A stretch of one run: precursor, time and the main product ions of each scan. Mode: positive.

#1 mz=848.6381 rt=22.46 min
strong (>30%): 814.591 848.632 832.602
medium (5-30%): 796.581 797.579 299.261 813.581 316.204 309.179 133.081 406.119 833.599 816.479 798.053

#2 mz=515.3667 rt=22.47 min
strong (>30%): 459.284 460.288
medium (5-30%): 513.296 133.084 337.248 117.086 461.284 441.254 105.066 371.158 477.319 89.058 353.224 397.222

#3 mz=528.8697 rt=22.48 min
strong (>30%): 459.287 460.287
medium (5-30%): 477.297 337.253 478.298 527.347 105.066 300.029 441.244

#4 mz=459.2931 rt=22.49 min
strong (>30%): 459.293 457.289
medium (5-30%): 107.081 401.263 315.189 439.272 404.256 403.252 351.138 345.190 373.194 396.293 423.255 405.281

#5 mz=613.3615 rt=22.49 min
strong (>30%): 317.206 613.361
medium (5-30%): 318.215 319.218
weak (<5%): 316.214 611.367

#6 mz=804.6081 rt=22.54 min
strong (>30%): 804.601 770.570
medium (5-30%): 769.565 751.556 752.559 788.590 480.340 771.568 481.329 317.203 267.262 787.564 503.318 399.341

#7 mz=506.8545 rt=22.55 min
strong (>30%): 489.278 300.141 473.291 357.197 454.229 505.254 453.273 333.116 410.252 491.237 386.338 452.229 305.177 504.329

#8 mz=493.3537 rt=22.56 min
strong (>30%): 438.253 133.083 265.138
medium (5-30%): 397.241 105.066 439.266 459.273 353.209 309.189 283.167 321.194 327.193 347.226 440.251

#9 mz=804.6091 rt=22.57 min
strong (>30%): 770.573 769.551 787.571 480.330 788.574 751.545 752.566 503.302 109.105
medium (5-30%): 399.341 339.185 267.260 789.590 771.549

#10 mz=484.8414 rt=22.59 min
strong (>30%): 411.329 412.326
medium (5-30%): 429.327 413.337 105.066 430.334 468.273 482.365 347.243 118.063 130.066 466.257 133.089 393.312

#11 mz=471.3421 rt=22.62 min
strong (>30%): 133.086 469.282 309.192 327.207
medium (5-30%): 453.322 459.295 353.203 357.199 299.179 398.244 417.220 277.190 455.435 305.165

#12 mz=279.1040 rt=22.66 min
strong (>30%): 105.034 152.063 178.081 165.071 95.085 109.094
medium (5-30%): 167.091 223.084 176.056 106.038 128.058 91.051 251.072 177.066

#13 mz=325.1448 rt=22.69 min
strong (>30%): 105.031 251.068 279.099 167.082
medium (5-30%): 178.078 152.061 252.075 309.200 165.075 293.106 177.068 323.230 291.195 292.102

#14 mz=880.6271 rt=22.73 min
strong (>30%): 865.586 588.359 318.254 587.371 416.286
medium (5-30%): 864.565 463.277 397.042 443.265 586.316 479.250 514.156 347.244 349.116

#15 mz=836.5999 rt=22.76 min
strong (>30%): 836.591
medium (5-30%): 820.564 819.568 821.569
weak (<5%): 679.414 544.276 680.422 541.227 307.147 133.081 333.223 529.317 355.247 543.195

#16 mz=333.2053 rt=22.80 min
strong (>30%): 333.204 296.229 271.243
medium (5-30%): 331.224 278.224 297.236 107.080 295.223 315.173 313.262
weak (<5%): 91.047 291.106 272.245 270.243

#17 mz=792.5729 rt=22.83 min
strong (>30%): 792.566
medium (5-30%): 776.543 775.535 335.221
weak (<5%): 635.394 777.531 353.217 605.538 636.386 483.302 133.082 481.290 498.294 482.261

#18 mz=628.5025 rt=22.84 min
strong (>30%): 335.219 318.239
medium (5-30%): 336.222 593.456 319.240 575.448 297.255 295.228 628.495 313.236
weak (<5%): 333.203 327.199 611.469 267.267

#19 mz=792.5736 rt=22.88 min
strong (>30%): 792.565
medium (5-30%): 775.539 776.541
weak (<5%): 635.387 777.543 636.387 335.219 273.236 133.086 397.241 309.189 605.542 318.243 778.539

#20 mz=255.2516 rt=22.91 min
strong (>30%): 130.159
medium (5-30%): 131.161 156.139

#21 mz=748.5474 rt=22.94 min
strong (>30%): 748.538
medium (5-30%): 731.512 732.516 591.353
weak (<5%): 733.517 133.083 309.190 592.359 441.261 547.324 353.219 335.216

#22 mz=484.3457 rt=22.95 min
strong (>30%): 484.340 110.058
medium (5-30%): 327.202 467.355 111.062 371.211 466.324 482.276
weak (<5%): 283.179 429.258 409.188 431.331

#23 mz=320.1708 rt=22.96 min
strong (>30%): 277.224 302.160 116.051 318.240 278.223
medium (5-30%): 172.114 303.167

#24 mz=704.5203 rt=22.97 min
strong (>30%): 704.514 687.486
medium (5-30%): 688.490 547.329
weak (<5%): 309.192 548.332 689.484 335.218 273.246 353.218 415.246 441.273 397.233

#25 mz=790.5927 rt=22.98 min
strong (>30%): 790.584 775.541
medium (5-30%): 776.537 539.321 773.568 774.571 291.225 349.255 635.385 407.285 465.330 523.383 327.201 117.091

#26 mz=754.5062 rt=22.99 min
strong (>30%): 754.496
medium (5-30%): 752.410 318.232 751.558 277.226 501.300
weak (<5%): 439.278 500.249 499.309 504.266 405.279 722.414 444.288 497.286

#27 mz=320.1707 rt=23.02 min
strong (>30%): 302.160 277.224 116.053 172.113 278.223
medium (5-30%): 303.154 318.234 304.166 118.043 173.118 246.093
weak (<5%): 305.164 262.123 247.110

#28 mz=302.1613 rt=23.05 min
strong (>30%): 272.182 95.088 128.060 268.124 118.060 147.068 261.228 274.230 285.166 109.019 113.057 273.143 100.072 141.068

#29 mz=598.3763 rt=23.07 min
strong (>30%): 401.291 383.280 347.124
medium (5-30%): 402.290 277.223 97.024 139.066 109.027 384.288
weak (<5%): 345.144 346.193

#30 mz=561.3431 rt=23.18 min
strong (>30%): 561.341
medium (5-30%): 291.243
weak (<5%): 107.081 559.331 292.259 529.275 270.022 98.099 542.420 147.114 398.217 354.205 542.297 109.107

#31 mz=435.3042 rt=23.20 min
strong (>30%): 433.336 295.214 354.151 415.255 110.057 107.078 371.216 103.053 399.319 91.049 357.227 405.253 291.224 391.294

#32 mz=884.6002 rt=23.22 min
strong (>30%): 597.353
medium (5-30%): 561.366 573.201 277.219 552.206 376.276 852.362 305.207 368.268 414.262 261.189 523.847 573.418 581.789

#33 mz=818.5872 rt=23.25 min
strong (>30%): 818.591 504.322 530.292
medium (5-30%): 393.276 517.229 511.341 528.234 412.253 803.557 500.148 291.238 455.314 470.316 507.320

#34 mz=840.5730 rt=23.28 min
strong (>30%): 840.561
medium (5-30%): 824.544 277.212 278.216 825.530 407.264 823.547 545.349 341.189 551.289 529.398 625.438 528.242 547.267

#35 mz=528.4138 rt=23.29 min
strong (>30%): 371.227 511.381
medium (5-30%): 528.409 372.233 512.384 133.083 327.202 328.202 283.176

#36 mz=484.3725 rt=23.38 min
strong (>30%): 110.060 327.200 467.352
medium (5-30%): 328.203 133.086 283.175 111.065 468.358

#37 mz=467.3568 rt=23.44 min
strong (>30%): 96.039 452.316 465.281
medium (5-30%): 434.326 433.229 425.215 332.159 411.111 331.227 93.069 451.206 404.222 450.266 339.256

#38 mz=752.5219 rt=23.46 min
strong (>30%): 752.513
medium (5-30%): 735.488 736.491
weak (<5%): 277.217 121.064 133.085 737.495 438.272 564.300 397.240 321.239 750.409 623.364 278.218

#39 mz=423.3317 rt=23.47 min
strong (>30%): 283.175 421.369 355.272 110.054 360.223 405.287 373.263 377.232 345.253 338.278 309.244 404.246 118.055 303.136

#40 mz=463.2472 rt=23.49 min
strong (>30%): 461.307
medium (5-30%): 109.098 413.302 460.349 307.215 446.239 326.356 329.165 444.264 315.178 416.230 443.268 445.291 333.147

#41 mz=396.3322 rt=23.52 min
strong (>30%): 379.302 133.085
medium (5-30%): 380.314 394.341 239.157 134.084 89.056
weak (<5%): 304.209 177.107

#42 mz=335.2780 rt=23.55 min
strong (>30%): 291.186 292.181
medium (5-30%): 118.063 306.206 133.084 319.184 107.078 333.198 105.073 273.175 263.136 315.167 263.243 132.088

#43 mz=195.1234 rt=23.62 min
strong (>30%): 98.055 141.053
medium (5-30%): 109.059 112.020 91.050 142.091 119.071

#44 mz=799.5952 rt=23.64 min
strong (>30%): 506.314 373.271 317.211 507.330 508.319 355.265
medium (5-30%): 356.266 318.208 509.319 765.461 523.464 535.311 439.388 409.265

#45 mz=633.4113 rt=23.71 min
strong (>30%): 339.188 317.207 340.193
medium (5-30%): 338.259 295.227 318.212 338.105 341.201 617.404 336.208 293.206 277.212 631.432
weak (<5%): 337.207

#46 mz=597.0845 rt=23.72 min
strong (>30%): 317.210 595.364 305.210
medium (5-30%): 306.211 303.181 594.363 301.231 133.083 362.197 95.086 295.224 265.153 284.196 109.095

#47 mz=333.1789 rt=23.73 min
strong (>30%): 331.213 315.262 331.340 158.092 260.122 291.180 106.059 133.090 109.088 305.123 108.077 95.047 287.206 317.240

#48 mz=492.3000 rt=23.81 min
strong (>30%): 319.180 492.301 331.217 347.244 490.291 434.223 476.271
medium (5-30%): 146.058 289.129 303.185 348.248 279.150 118.060 332.211

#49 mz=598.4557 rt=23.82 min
strong (>30%): 598.447 581.421 317.204 311.289 345.119 305.204
medium (5-30%): 582.426 443.265 309.221 327.203 117.081 301.153 133.085 349.246

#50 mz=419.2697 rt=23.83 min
strong (>30%): 419.265 401.259 386.234 402.260
medium (5-30%): 373.266 371.211 417.251 343.217 328.182 374.259 403.254 372.227
weak (<5%): 302.095 387.229

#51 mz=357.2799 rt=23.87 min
strong (>30%): 357.280
medium (5-30%): 107.081 95.078 105.067 303.140 341.097 320.262 91.047 121.097 275.202 261.181 323.254 321.269 355.304

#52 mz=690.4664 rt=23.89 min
strong (>30%): 551.504 365.143 552.500 394.323 347.246
medium (5-30%): 366.140 687.379 688.402 345.105 549.478 349.232 444.283 443.278 369.198

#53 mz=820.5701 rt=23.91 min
strong (>30%): 419.247 528.250 95.081 133.089 295.700 526.246 117.088 443.262 513.221 482.286 434.234 395.348 514.248 335.287

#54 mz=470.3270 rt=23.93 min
strong (>30%): 96.041 470.328
medium (5-30%): 452.315 97.044

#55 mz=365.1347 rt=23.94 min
strong (>30%): 365.135
medium (5-30%): 363.211
weak (<5%): 349.260 106.057 279.145 348.267 294.215 307.143 96.042 345.188 350.272 93.057 289.117 316.147

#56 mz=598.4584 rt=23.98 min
strong (>30%): 317.207 581.418 582.423
medium (5-30%): 309.215 115.071 318.215 331.233 596.259 407.176 540.256 307.193 361.260 174.121 109.098

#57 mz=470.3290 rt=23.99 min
strong (>30%): 96.042 470.327
medium (5-30%): 452.313 397.311 453.320 468.291
weak (<5%): 434.312

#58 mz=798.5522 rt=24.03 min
strong (>30%): 507.284 781.046 782.026 109.094 781.503 504.288 344.225 392.238 309.183 371.224 506.296 505.314 317.706 438.179

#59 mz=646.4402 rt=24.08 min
strong (>30%): 320.255 349.235 351.250
medium (5-30%): 317.213 347.165 321.249 644.385 352.254 643.403 309.194 348.158 322.263 353.208 413.243

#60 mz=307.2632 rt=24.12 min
strong (>30%): 109.099 293.182 95.081 117.064 107.082 110.102 105.069 305.171 121.085 137.088 291.228 292.105 283.159
medium (5-30%): 254.215

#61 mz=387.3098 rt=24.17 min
strong (>30%): 307.262
medium (5-30%): 308.263 263.236 95.080 109.101
weak (<5%): 105.067

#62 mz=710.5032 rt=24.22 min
strong (>30%): 399.248 523.467 692.978
medium (5-30%): 708.486 365.131 693.996 275.268 109.100 693.469 421.232 524.475 381.331 295.689 400.260

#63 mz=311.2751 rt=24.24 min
strong (>30%): 311.273
medium (5-30%): 280.142 107.084 309.159 271.127 130.070 103.054 277.144 295.226 278.227 94.068 117.073 283.236 97.008

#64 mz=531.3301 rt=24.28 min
strong (>30%): 515.351 403.236 516.352 315.181
medium (5-30%): 277.215 321.241 531.324 136.061 371.238 477.336 387.226 404.233 388.239 355.263

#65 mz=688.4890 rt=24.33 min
strong (>30%): 317.209 109.098 546.843 671.466 670.964 133.085 392.302 95.081 337.312 395.255 671.962 275.276 397.242 381.338

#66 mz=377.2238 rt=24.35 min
strong (>30%): 377.225 132.079 118.061 174.127 106.062 144.083 304.865
medium (5-30%): 117.057 130.067 159.107 145.086 134.100 321.184 339.195

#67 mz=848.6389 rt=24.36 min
strong (>30%): 299.253 557.366 848.641 555.296 556.319 832.599 557.243 343.123 371.112 118.091 379.245 355.064 350.244 833.581

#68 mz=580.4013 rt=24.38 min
strong (>30%): 277.215 578.331 305.180 302.125 415.240 397.227 354.284 481.285 307.268 560.368 561.328 317.213 265.257 109.097

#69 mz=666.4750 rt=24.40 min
strong (>30%): 109.102 133.087 317.209 649.455 337.307 95.081 265.165 309.189 516.307 664.438 107.082 652.403 524.824 381.342

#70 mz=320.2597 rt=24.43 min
strong (>30%): 105.066 289.136 318.221 318.353 274.107 273.231 303.245 262.137 107.059 95.067 282.316 112.087 254.114 291.139

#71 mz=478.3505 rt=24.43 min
strong (>30%): 476.409 432.139 344.139 343.145 414.165 388.167
medium (5-30%): 144.081 279.153 462.334 476.269 143.080 459.266 319.163 405.255

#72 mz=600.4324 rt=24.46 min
strong (>30%): 317.211 319.178 598.366 95.081 544.193 450.260 598.483 275.274 303.209 265.162 309.197 293.205 352.259 265.238

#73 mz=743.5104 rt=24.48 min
strong (>30%): 603.534 604.532
medium (5-30%): 741.507 740.508 725.450 605.546 449.240
weak (<5%): 480.290 318.195 335.201 447.219 308.298 726.461 319.179

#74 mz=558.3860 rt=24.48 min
strong (>30%): 556.440 502.180 387.266 352.253 556.257 542.305 95.085 397.253 540.268 293.214 369.147 327.182 527.256 87.035

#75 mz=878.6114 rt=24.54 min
strong (>30%): 863.399 501.303 465.287 298.271 423.308 359.176 553.220 355.260 616.294 397.310 484.304 865.376 871.331 518.364

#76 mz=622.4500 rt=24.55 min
strong (>30%): 95.082 109.099 133.086 337.305 293.283 608.377 397.244 620.417 309.194 275.277 371.229 123.117 381.333 604.939

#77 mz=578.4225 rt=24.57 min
strong (>30%): 576.363 353.210 133.080 559.381 283.182 337.307 309.189 522.276 277.221 447.237 308.156 109.099 421.280 95.085

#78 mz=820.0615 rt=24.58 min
strong (>30%): 523.298
medium (5-30%): 524.304 786.363 320.258 335.187 527.349 542.243 449.322 318.202 527.251 702.396 423.359 425.215 433.264

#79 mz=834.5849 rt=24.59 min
strong (>30%): 834.575 818.541
medium (5-30%): 817.554 343.128 818.360 541.270 513.280 349.234 819.529 115.072 540.109 543.166 263.134 530.279

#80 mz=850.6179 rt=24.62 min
strong (>30%): 850.629 556.321 443.266 555.326 343.128 357.059 558.233 319.179
medium (5-30%): 331.168 643.335 361.024 373.090 423.170 834.578

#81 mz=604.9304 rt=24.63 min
strong (>30%): 603.365 307.212 587.404 585.377 295.231 109.103 133.078 319.201 551.231 602.346 415.232 254.136 469.211 589.317

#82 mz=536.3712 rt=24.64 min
strong (>30%): 534.352 307.256 95.084 521.387 503.298 133.080
medium (5-30%): 156.150 375.211 520.333 353.211 322.166 291.218 486.273 265.241

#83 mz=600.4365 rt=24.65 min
strong (>30%): 109.098 133.084 337.310 95.082 275.275 309.198 397.244 353.221 458.779 293.283
medium (5-30%): 123.113 371.231 598.331 107.084

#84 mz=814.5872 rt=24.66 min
strong (>30%): 762.540 355.265 744.531 798.559 353.239 335.240 780.551 354.244 761.534 763.530 743.521 797.547
medium (5-30%): 336.237 799.551

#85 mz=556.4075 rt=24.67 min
strong (>30%): 554.288 554.400 344.125 288.126 133.080 275.273 502.268 425.224 123.113 537.380 503.305 332.215 553.438 265.157

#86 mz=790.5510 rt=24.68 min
strong (>30%): 790.554
medium (5-30%): 773.516 774.524
weak (<5%): 359.280 389.207 410.198 523.464 498.210 439.200 499.272 775.520 447.308 736.358 115.084

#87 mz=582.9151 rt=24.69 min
strong (>30%): 363.138 581.335 565.441
medium (5-30%): 327.181 265.149 580.409 395.113 95.082 526.296 415.250 367.294 287.147 567.343 463.261

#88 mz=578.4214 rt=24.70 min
strong (>30%): 133.082 309.192 109.096 524.285 353.207 95.080 547.354 265.150 559.374 428.267 96.087 397.246 275.268 503.318

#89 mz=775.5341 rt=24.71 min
strong (>30%): 109.102 309.270 353.302 265.247 767.515 768.007
medium (5-30%): 480.246 483.308 287.216 343.124 397.325 349.237 354.307 664.361

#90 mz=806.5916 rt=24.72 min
strong (>30%): 806.586 790.549 789.534
medium (5-30%): 400.260 319.213 325.318 324.317 793.511 399.232 281.105 388.252 526.419 324.139 309.180

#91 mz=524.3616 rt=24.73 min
strong (>30%): 281.101 291.230 107.079 403.213 309.184 121.069 133.089
medium (5-30%): 315.176 353.225 447.234 397.237 522.568 356.182 421.274

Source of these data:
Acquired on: micrOTOF-Q II
Preparation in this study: Cultivation in A1 liquid medium, ethyl acetate extraction, LC-MS on micrOTOF-Q II.
Medium: A1 liquid medium
Run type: medium control
Method: micrOTOF-Q II
Material: bacterial culture extract
Extract: ethyl acetate
Study: Marine Bacteria from Sao / Brazil
Tags: Marine, Bacteria
